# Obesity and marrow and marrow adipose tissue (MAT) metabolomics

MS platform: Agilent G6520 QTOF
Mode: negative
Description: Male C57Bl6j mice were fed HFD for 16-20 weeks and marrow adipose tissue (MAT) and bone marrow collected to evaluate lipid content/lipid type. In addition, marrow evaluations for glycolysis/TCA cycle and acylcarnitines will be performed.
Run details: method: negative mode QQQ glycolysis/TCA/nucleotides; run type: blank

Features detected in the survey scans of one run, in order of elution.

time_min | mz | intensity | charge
13.28 | 282.252 | 5.5e2 | -
13.28 | 474.248 | 5.3e2 | -
13.28 | 404.994 | 3.5e2 | -
13.28 | 337.898 | 3.4e2 | -
13.30 | 365.887 | 5.5e2 | -
13.30 | 293.892 | 4.0e2 | -
13.30 | 442.868 | 3.6e2 | -
13.31 | 396.867 | 7.7e2 | -
13.31 | 329.095 | 6.8e2 | -
13.31 | 460.239 | 6.3e2 | -
13.31 | 527.281 | 5.3e2 | -
13.31 | 141.016 | 5.2e2 | -
13.31 | 543.290 | 4.2e2 | -
13.31 | 484.239 | 3.6e2 | -
13.33 | 316.062 | 7.3e2 | -
13.33 | 402.998 | 6.8e2 | -
13.33 | 433.292 | 6.6e2 | -
13.33 | 372.139 | 5.1e2 | -
13.33 | 621.325 | 4.5e2 | -
13.35 | 317.090 | 5.4e2 | -
13.35 | 407.285 | 4.9e2 | -
13.38 | 471.948 | 6.3e2 | -
13.38 | 253.019 | 4.9e2 | -
13.38 | 153.869 | 4.7e2 | -
13.38 | 419.208 | 4.3e2 | -
13.40 | 289.910 | 7.1e2 | -
13.40 | 227.204 | 6.5e2 | -
13.40 | 277.146 | 6.1e2 | -
13.40 | 517.292 | 5.0e2 | -
13.40 | 314.908 | 3.3e2 | -
13.40 | 697.356 | 3.3e2 | -
13.41 | 433.300 | 6.7e2 | -
13.41 | 460.234 | 5.4e2 | -
13.41 | 208.068 | 3.8e2 | -
13.43 | 347.089 | 7.8e2 | -
13.45 | 444.240 | 7.4e2 | -
13.45 | 531.290 | 5.6e2 | -
13.45 | 110.899 | 5.5e2 | -
13.45 | 288.067 | 4.7e2 | -
13.45 | 530.316 | 4.5e2 | -
13.45 | 485.270 | 4.3e2 | -
13.46 | 270.901 | 7.3e2 | -
13.46 | 176.046 | 6.4e2 | -
13.46 | 227.201 | 5.8e2 | -
13.46 | 365.891 | 5.5e2 | -
13.46 | 261.059 | 3.4e2 | -
13.48 | 341.037 | 5.2e2 | -
13.48 | 337.898 | 3.9e2 | -
13.48 | 665.326 | 3.2e2 | -
13.49 | 250.982 | 6.6e2 | -
13.51 | 663.336 | 4.5e2 | -
13.53 | 513.295 | 7.3e2 | -
13.53 | 293.895 | 4.8e2 | -
13.54 | 248.044 | 5.6e2 | -
13.56 | 502.262 | 4.5e2 | -
13.56 | 257.929 | 3.7e2 | -
13.58 | 316.062 | 7.8e2 | -
13.59 | 172.839 | 4.3e2 | -
13.59 | 309.103 | 4.2e2 | -
13.59 | 473.258 | 3.9e2 | -
13.61 | 282.256 | 4.8e2 | -
13.61 | 352.859 | 4.2e2 | -
13.63 | 504.277 | 5.3e2 | -
13.64 | 389.129 | 5.2e2 | -
13.64 | 621.318 | 4.7e2 | -
13.64 | 253.020 | 4.4e2 | -
13.64 | 155.867 | 3.6e2 | -
13.68 | 325.183 | 8.1e2 | -
13.68 | 433.294 | 7.3e2 | -
13.68 | 119.035 | 6.7e2 | -
13.68 | 291.100 | 3.7e2 | -
13.68 | 235.923 | 3.6e2 | -
13.69 | 290.907 | 7.5e2 | -
13.69 | 490.278 | 5.2e2 | -
13.69 | 637.337 | 3.7e2 | -
13.69 | 193.046 | 3.4e2 | -
13.71 | 517.284 | 7.1e2 | -
13.71 | 288.069 | 5.9e2 | -
13.71 | 272.886 | 5.7e2 | -
13.71 | 303.233 | 4.3e2 | -
13.71 | 637.354 | 4.1e2 | -
13.73 | 501.272 | 7.6e2 | -
13.73 | 250.977 | 6.1e2 | -
13.73 | 168.989 | 4.9e2 | -
13.73 | 445.234 | 4.7e2 | -
13.73 | 212.930 | 3.9e2 | -
13.73 | 377.091 | 3.8e2 | -
13.73 | 314.909 | 3.3e2 | -
13.74 | 663.350 | 7.5e2 | -
13.74 | 517.273 | 6.7e2 | -
13.74 | 316.065 | 5.4e2 | -
13.74 | 415.180 | 4.6e2 | -
13.74 | 132.867 | 3.9e2 | -
13.76 | 293.891 | 5.5e2 | -
13.76 | 531.303 | 4.7e2 | -
13.76 | 367.883 | 4.2e2 | -
13.76 | 390.131 | 3.9e2 | -
13.76 | 442.872 | 3.2e2 | -
13.78 | 444.246 | 6.3e2 | -
13.78 | 502.260 | 5.3e2 | -
13.79 | 505.276 | 5.3e2 | -
13.79 | 418.234 | 3.4e2 | -
13.81 | 306.079 | 7.3e2 | -
13.81 | 176.043 | 4.8e2 | -
13.81 | 532.307 | 4.2e2 | -
13.81 | 174.840 | 4.2e2 | -
13.81 | 141.017 | 4.2e2 | -
13.83 | 198.955 | 7.2e2 | -
13.83 | 473.265 | 4.5e2 | -
13.83 | 136.934 | 4.0e2 | -
13.83 | 671.333 | 3.8e2 | -
13.84 | 270.900 | 7.6e2 | -
13.84 | 304.064 | 5.5e2 | -
13.84 | 294.891 | 5.3e2 | -
13.86 | 269.250 | 5.9e2 | -
13.88 | 388.131 | 5.2e2 | -
13.88 | 505.284 | 4.5e2 | -
13.88 | 499.277 | 3.6e2 | -
13.89 | 433.295 | 6.8e2 | -
13.89 | 331.108 | 5.7e2 | -
13.89 | 235.922 | 4.7e2 | -
13.91 | 326.022 | 7.6e2 | -
13.91 | 446.237 | 5.8e2 | -
13.91 | 407.281 | 5.2e2 | -
13.91 | 504.289 | 4.9e2 | -
13.91 | 330.924 | 4.5e2 | -
13.93 | 531.292 | 5.5e2 | -
13.93 | 59.014 | 4.3e2 | -
13.93 | 212.927 | 3.7e2 | -
13.94 | 352.858 | 6.1e2 | -
13.94 | 519.271 | 3.8e2 | -
13.94 | 313.908 | 3.5e2 | -
13.94 | 697.359 | 3.4e2 | -
13.96 | 130.088 | 6.6e2 | -
13.96 | 325.186 | 5.5e2 | -
13.96 | 527.280 | 4.6e2 | -
13.98 | 272.889 | 5.9e2 | -
13.98 | 421.228 | 5.3e2 | -
13.99 | 136.891 | 7.3e2 | -
13.99 | 530.313 | 5.9e2 | -
13.99 | 447.273 | 4.2e2 | -
13.99 | 328.022 | 3.5e2 | -
13.99 | 671.342 | 3.3e2 | -
14.01 | 532.303 | 3.3e2 | -
14.03 | 253.218 | 8.0e2 | -
14.03 | 388.133 | 6.7e2 | -
14.03 | 317.097 | 4.7e2 | -
14.03 | 460.237 | 3.9e2 | -
14.04 | 209.935 | 7.9e2 | -
14.04 | 311.169 | 6.5e2 | -
14.04 | 505.275 | 5.1e2 | -
14.04 | 261.057 | 4.6e2 | -
14.04 | 585.345 | 4.6e2 | -
14.06 | 471.257 | 4.3e2 | -
14.06 | 277.147 | 3.9e2 | -
14.06 | 491.267 | 3.5e2 | -
14.08 | 257.932 | 6.2e2 | -
14.08 | 367.062 | 4.7e2 | -
14.09 | 502.266 | 6.4e2 | -
14.09 | 528.296 | 3.3e2 | -
14.11 | 635.358 | 6.5e2 | -
14.11 | 311.905 | 6.4e2 | -
14.11 | 331.098 | 4.9e2 | -
14.11 | 431.177 | 3.5e2 | -
14.12 | 272.889 | 6.9e2 | -
14.12 | 462.270 | 6.5e2 | -
14.12 | 270.902 | 5.6e2 | -
14.12 | 250.983 | 5.2e2 | -
14.12 | 352.861 | 4.6e2 | -
14.12 | 314.905 | 4.5e2 | -
14.12 | 168.987 | 3.9e2 | -
14.12 | 277.142 | 3.8e2 | -
14.12 | 174.838 | 3.6e2 | -
14.12 | 404.999 | 3.5e2 | -
14.14 | 329.095 | 6.0e2 | -
14.14 | 490.283 | 5.9e2 | -
14.14 | 389.119 | 4.2e2 | -
14.14 | 211.929 | 4.2e2 | -
14.16 | 360.142 | 6.2e2 | -
14.16 | 504.276 | 5.8e2 | -
14.16 | 474.239 | 4.8e2 | -
14.16 | 372.134 | 4.7e2 | -
14.17 | 253.021 | 5.8e2 | -
14.17 | 543.286 | 3.9e2 | -
14.17 | 132.869 | 3.9e2 | -
14.17 | 280.236 | 3.6e2 | -
14.17 | 661.376 | 3.2e2 | -
14.19 | 419.213 | 4.7e2 | -
14.21 | 290.907 | 7.4e2 | -
14.21 | 365.889 | 6.1e2 | -
14.22 | 418.229 | 4.9e2 | -
14.24 | 486.253 | 7.0e2 | -
14.24 | 272.885 | 6.8e2 | -
14.24 | 250.979 | 6.6e2 | -
14.24 | 293.891 | 5.6e2 | -
14.24 | 241.216 | 4.3e2 | -
14.26 | 532.314 | 3.7e2 | -
14.27 | 270.899 | 6.6e2 | -
14.29 | 396.868 | 6.4e2 | -
14.29 | 325.183 | 5.2e2 | -
14.29 | 415.176 | 4.5e2 | -
14.29 | 485.262 | 4.2e2 | -
14.29 | 367.881 | 3.8e2 | -
14.29 | 621.322 | 3.8e2 | -
14.29 | 545.303 | 3.7e2 | -
14.31 | 290.904 | 5.5e2 | -
14.31 | 360.148 | 3.5e2 | -
14.31 | 458.222 | 3.3e2 | -
14.32 | 132.867 | 4.6e2 | -
14.34 | 248.044 | 6.2e2 | -
14.34 | 227.199 | 4.3e2 | -
14.37 | 276.050 | 6.4e2 | -
14.37 | 530.317 | 4.9e2 | -
14.39 | 259.930 | 7.3e2 | -
14.39 | 294.892 | 6.1e2 | -
14.39 | 358.158 | 4.3e2 | -
14.39 | 671.335 | 4.0e2 | -
14.41 | 198.955 | 6.7e2 | -
14.41 | 445.236 | 5.6e2 | -
14.41 | 288.069 | 4.2e2 | -
14.42 | 341.033 | 8.0e2 | -
14.42 | 330.986 | 4.5e2 | -
14.42 | 543.283 | 3.6e2 | -
14.44 | 326.029 | 5.1e2 | -
14.44 | 268.802 | 4.3e2 | -
14.46 | 337.897 | 5.1e2 | -
14.46 | 474.240 | 4.8e2 | -
14.46 | 490.280 | 4.0e2 | -
14.46 | 152.883 | 3.5e2 | -
14.47 | 153.869 | 7.3e2 | -
14.47 | 471.262 | 4.6e2 | -
14.47 | 372.139 | 3.7e2 | -
14.47 | 502.266 | 3.5e2 | -
14.47 | 282.254 | 3.5e2 | -
14.49 | 119.035 | 6.2e2 | -
14.49 | 505.276 | 6.1e2 | -
14.49 | 446.232 | 5.0e2 | -
14.49 | 516.287 | 3.5e2 | -
14.51 | 309.102 | 6.0e2 | -
14.52 | 235.920 | 3.4e2 | -
14.54 | 460.231 | 4.4e2 | -
14.56 | 141.017 | 6.3e2 | -
14.56 | 517.284 | 6.2e2 | -
14.56 | 389.121 | 3.3e2 | -
14.57 | 515.280 | 7.3e2 | -
14.57 | 168.990 | 6.5e2 | -
14.57 | 94.924 | 6.0e2 | -
14.57 | 150.887 | 5.0e2 | -
14.57 | 261.059 | 3.3e2 | -
14.57 | 605.344 | 3.3e2 | -
14.59 | 329.093 | 4.9e2 | -
14.59 | 527.277 | 4.9e2 | -
14.59 | 176.045 | 4.2e2 | -
14.59 | 404.993 | 4.1e2 | -
14.61 | 347.089 | 5.3e2 | -
14.61 | 276.048 | 5.3e2 | -
14.61 | 155.866 | 5.3e2 | -
14.62 | 253.216 | 6.5e2 | -
14.62 | 515.284 | 5.8e2 | -
14.64 | 502.260 | 6.1e2 | -
14.64 | 388.132 | 5.6e2 | -
14.64 | 352.859 | 5.3e2 | -
14.66 | 248.044 | 7.4e2 | -
14.66 | 290.905 | 5.9e2 | -
14.66 | 490.281 | 4.5e2 | -
14.66 | 471.257 | 4.1e2 | -
14.66 | 130.992 | 3.3e2 | -
14.67 | 314.906 | 7.3e2 | -
14.67 | 209.935 | 5.4e2 | -
14.67 | 211.929 | 4.0e2 | -
14.69 | 270.901 | 7.4e2 | -
14.69 | 272.886 | 4.9e2 | -
14.71 | 486.251 | 5.7e2 | -
14.74 | 173.961 | 4.1e2 | -
14.75 | 288.065 | 6.3e2 | -
14.75 | 136.892 | 5.7e2 | -
14.77 | 515.289 | 7.3e2 | -
14.77 | 108.903 | 7.1e2 | -
14.77 | 316.064 | 5.7e2 | -
14.77 | 516.281 | 3.8e2 | -
14.79 | 388.138 | 5.5e2 | -
14.79 | 248.047 | 4.8e2 | -
14.79 | 259.930 | 4.7e2 | -
14.79 | 389.122 | 4.6e2 | -
14.80 | 502.263 | 6.5e2 | -
14.80 | 250.981 | 5.5e2 | -
14.80 | 531.303 | 4.8e2 | -
14.80 | 663.340 | 4.7e2 | -
14.82 | 290.910 | 6.7e2 | -
14.82 | 130.087 | 6.6e2 | -
14.82 | 253.020 | 6.2e2 | -
14.82 | 671.331 | 4.9e2 | -
14.82 | 276.049 | 4.5e2 | -
14.82 | 499.276 | 4.3e2 | -
14.84 | 635.356 | 5.5e2 | -
14.84 | 158.847 | 4.8e2 | -
14.84 | 491.268 | 3.5e2 | -
14.84 | 277.143 | 3.5e2 | -
14.85 | 293.893 | 6.6e2 | -
14.85 | 269.247 | 4.5e2 | -
14.85 | 330.924 | 4.2e2 | -
14.85 | 132.867 | 3.9e2 | -
14.87 | 472.253 | 7.5e2 | -
14.87 | 108.901 | 6.6e2 | -
14.87 | 490.282 | 5.5e2 | -
14.87 | 227.201 | 4.4e2 | -
14.89 | 388.130 | 6.7e2 | -
14.89 | 473.260 | 4.8e2 | -
14.89 | 464.268 | 4.7e2 | -
14.90 | 517.277 | 6.1e2 | -
14.92 | 530.321 | 7.2e2 | -
14.92 | 486.250 | 5.7e2 | -
14.92 | 337.898 | 3.8e2 | -
14.94 | 389.124 | 4.5e2 | -
14.95 | 326.021 | 6.3e2 | -
14.95 | 270.903 | 6.1e2 | -
14.95 | 504.292 | 5.7e2 | -
14.95 | 261.056 | 3.6e2 | -
14.97 | 317.095 | 5.4e2 | -
14.97 | 543.280 | 3.2e2 | -
14.99 | 198.957 | 7.2e2 | -
14.99 | 661.372 | 3.5e2 | -
15.00 | 153.869 | 5.4e2 | -
15.00 | 637.343 | 4.4e2 | -
15.00 | 673.333 | 4.3e2 | -
15.00 | 116.973 | 3.4e2 | -
15.04 | 294.890 | 6.6e2 | -
15.04 | 531.293 | 5.8e2 | -
15.04 | 347.084 | 4.6e2 | -
15.04 | 282.252 | 4.3e2 | -
15.05 | 504.283 | 6.5e2 | -
15.07 | 119.036 | 6.5e2 | -
15.07 | 530.310 | 6.1e2 | -
15.09 | 505.274 | 6.1e2 | -
15.09 | 502.260 | 5.8e2 | -
15.09 | 367.883 | 5.1e2 | -
15.09 | 176.047 | 4.5e2 | -
15.09 | 341.028 | 4.5e2 | -
15.10 | 253.219 | 6.1e2 | -
15.10 | 253.023 | 5.5e2 | -
15.10 | 462.266 | 5.4e2 | -
15.10 | 136.889 | 4.0e2 | -
15.12 | 471.942 | 8.3e2 | -
15.12 | 504.288 | 5.6e2 | -
15.12 | 388.133 | 5.4e2 | -
15.12 | 727.360 | 4.4e2 | -
15.12 | 130.087 | 4.2e2 | -
15.12 | 337.900 | 3.8e2 | -
15.12 | 474.247 | 3.4e2 | -
15.14 | 291.089 | 6.0e2 | -
15.14 | 446.237 | 5.5e2 | -
15.14 | 158.846 | 3.6e2 | -
15.15 | 517.286 | 5.2e2 | -
15.15 | 491.268 | 3.9e2 | -
15.15 | 419.216 | 3.7e2 | -
15.15 | 304.062 | 3.5e2 | -
15.17 | 209.936 | 7.1e2 | -
15.17 | 530.319 | 7.0e2 | -
15.17 | 407.281 | 5.0e2 | -
15.17 | 365.886 | 4.6e2 | -
15.17 | 335.902 | 3.6e2 | -
15.19 | 433.296 | 7.5e2 | -
15.19 | 418.228 | 5.2e2 | -
15.19 | 112.052 | 4.4e2 | -
15.19 | 545.296 | 3.4e2 | -
15.19 | 514.287 | 3.2e2 | -
15.20 | 272.887 | 6.0e2 | -
15.20 | 253.216 | 5.7e2 | -
15.20 | 141.018 | 5.1e2 | -
15.20 | 227.202 | 4.6e2 | -
15.20 | 235.920 | 4.1e2 | -
15.22 | 490.277 | 7.1e2 | -
15.22 | 116.970 | 3.5e2 | -
15.24 | 153.868 | 6.3e2 | -
15.24 | 329.095 | 5.3e2 | -
15.24 | 367.071 | 4.6e2 | -
15.24 | 380.978 | 4.3e2 | -
15.24 | 485.266 | 4.1e2 | -
15.25 | 527.278 | 4.6e2 | -
15.25 | 136.893 | 4.3e2 | -
15.27 | 282.251 | 5.7e2 | -
15.27 | 248.044 | 5.5e2 | -
15.27 | 269.246 | 3.2e2 | -
15.29 | 460.235 | 4.5e2 | -
15.30 | 168.837 | 6.7e2 | -
15.30 | 250.978 | 6.2e2 | -
15.30 | 671.335 | 5.1e2 | -
15.30 | 289.096 | 4.3e2 | -
15.30 | 697.353 | 3.9e2 | -
15.32 | 325.183 | 4.1e2 | -
15.32 | 458.231 | 3.6e2 | -
15.34 | 253.218 | 4.6e2 | -
15.34 | 673.336 | 4.4e2 | -
15.34 | 389.120 | 4.3e2 | -
15.35 | 415.178 | 4.5e2 | -
15.37 | 174.839 | 5.8e2 | -
15.37 | 421.227 | 3.7e2 | -
15.38 | 517.272 | 8.3e2 | -
15.38 | 473.265 | 5.6e2 | -
15.38 | 347.089 | 5.5e2 | -
